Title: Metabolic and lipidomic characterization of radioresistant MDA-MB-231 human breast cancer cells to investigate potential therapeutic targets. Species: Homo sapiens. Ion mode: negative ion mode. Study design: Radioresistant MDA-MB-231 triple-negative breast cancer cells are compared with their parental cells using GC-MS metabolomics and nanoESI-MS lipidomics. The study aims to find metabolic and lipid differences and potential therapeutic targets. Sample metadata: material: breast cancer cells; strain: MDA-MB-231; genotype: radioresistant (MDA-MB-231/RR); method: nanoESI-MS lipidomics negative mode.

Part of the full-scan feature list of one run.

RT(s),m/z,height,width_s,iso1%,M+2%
55,767.5,2.5e3,8,-,-
55,596.2,6.1e3,8,58,-
55,593.7,5.2e3,4,-,-
55,589.0,4.3e3,9,-,-
55,719.5,3.5e3,5,-,-
55,617.0,3.3e3,10,-,-
55,1064.8,2.7e3,9,-,-
55,538.2,6.1e3,9,-,-
55,577.3,4.2e3,11,-,-
55,888.6,3.4e3,3,-,-
55,819.5,3.3e3,3,-,-
55,751.5,2.6e3,6,-,-
55,1069.3,2.5e3,14,-,-
55,1037.3,2.4e3,4,-,-
55,594.5,6.3e3,1,-,-
55,566.8,4.2e3,1,-,-
55,805.8,3.6e3,4,-,-
55,551.0,3.4e3,5,-,-
55,883.4,2.8e3,2,-,-
55,599.4,2.8e3,2,-,-
55,886.6,6.1e3,10,-,-
55,616.1,5.1e3,12,-,-
55,511.2,4.7e3,1,-,-
55,581.9,4.7e3,6,-,-
55,693.5,2.7e3,3,59,-
55,832.0,2.6e3,9,-,-
56,613.8,4.5e3,3,-,-
56,818.6,4.0e3,2,-,-
56,632.3,3.8e3,14,-,-
56,783.5,3.5e3,2,-,-
56,631.8,3.3e3,5,-,-
56,1086.7,2.5e3,8,-,-
56,560.6,6.2e3,2,-,-
56,568.2,5.3e3,2,-,-
56,508.8,4.2e3,1,-,-
56,806.6,3.8e3,6,-,-
56,550.4,3.5e3,2,-,-
56,834.4,3.3e3,2,-,-
56,776.5,3.0e3,1,-,-
56,766.7,2.7e3,2,-,-
56,523.1,2.7e3,8,-,-
56,553.1,2.6e3,9,-,-
56,864.6,2.6e3,5,-,-
56,1040.9,2.6e3,7,-,-
56,566.4,6.6e3,2,-,-
56,552.1,4.1e3,9,-,-
56,640.1,3.2e3,5,-,-
56,634.3,2.7e3,2,-,-
56,537.9,5.7e3,12,-,-
56,590.2,5.7e3,11,-,-
56,509.3,5.2e3,1,-,-
56,556.4,4.4e3,3,-,-
56,548.1,3.3e3,5,-,-
56,1041.1,3.0e3,5,-,-
56,774.5,3.0e3,4,-,-
56,556.1,3.0e3,3,-,-
56,1041.5,2.9e3,13,-,-
56,637.9,2.8e3,3,-,-
56,624.0,2.5e3,6,-,-
56,567.1,5.7e3,5,-,-
56,758.3,5.1e3,6,-,-
56,580.2,4.7e3,8,-,-
56,1035.8,2.6e3,2,-,-
56,587.8,6.1e3,14,-,-
56,560.0,4.5e3,3,-,-
56,809.0,4.5e3,6,-,-
56,615.2,3.3e3,12,-,-
56,633.4,2.6e3,4,-,-
57,761.2,5.2e3,6,-,-
57,609.6,5.1e3,6,-,-
57,612.9,4.6e3,3,-,-
57,833.4,3.3e3,9,-,-
57,540.5,2.6e3,2,-,-
57,511.0,5.3e3,4,-,-
57,718.6,5.3e3,4,-,-
57,568.4,3.9e3,3,-,-
57,883.6,2.9e3,5,-,-
57,1038.4,2.6e3,18,-,-
57,776.5,3.2e3,8,-,-
57,1063.6,2.9e3,2,-,-
57,1062.2,2.6e3,17,-,-
57,617.7,2.5e3,1,-,-
57,758.2,3.9e3,1,-,-
57,618.0,2.8e3,2,-,-
57,511.0,5.1e3,9,-,-
57,534.1,4.0e3,3,-,-
57,630.4,3.8e3,5,-,-
57,549.2,3.8e3,2,-,-
57,810.5,3.5e3,5,-,-
57,750.5,3.1e3,7,-,-
57,722.6,3.0e3,6,-,-
57,628.3,2.8e3,2,-,-
57,883.6,2.7e3,4,-,-
57,775.8,2.5e3,1,-,-
57,625.0,2.5e3,5,-,-
57,606.9,6.8e3,9,-,-
57,558.3,6.4e3,5,-,-
57,759.4,5.9e3,3,-,-
57,588.0,4.8e3,7,-,-
57,1059.5,2.9e3,5,76,-
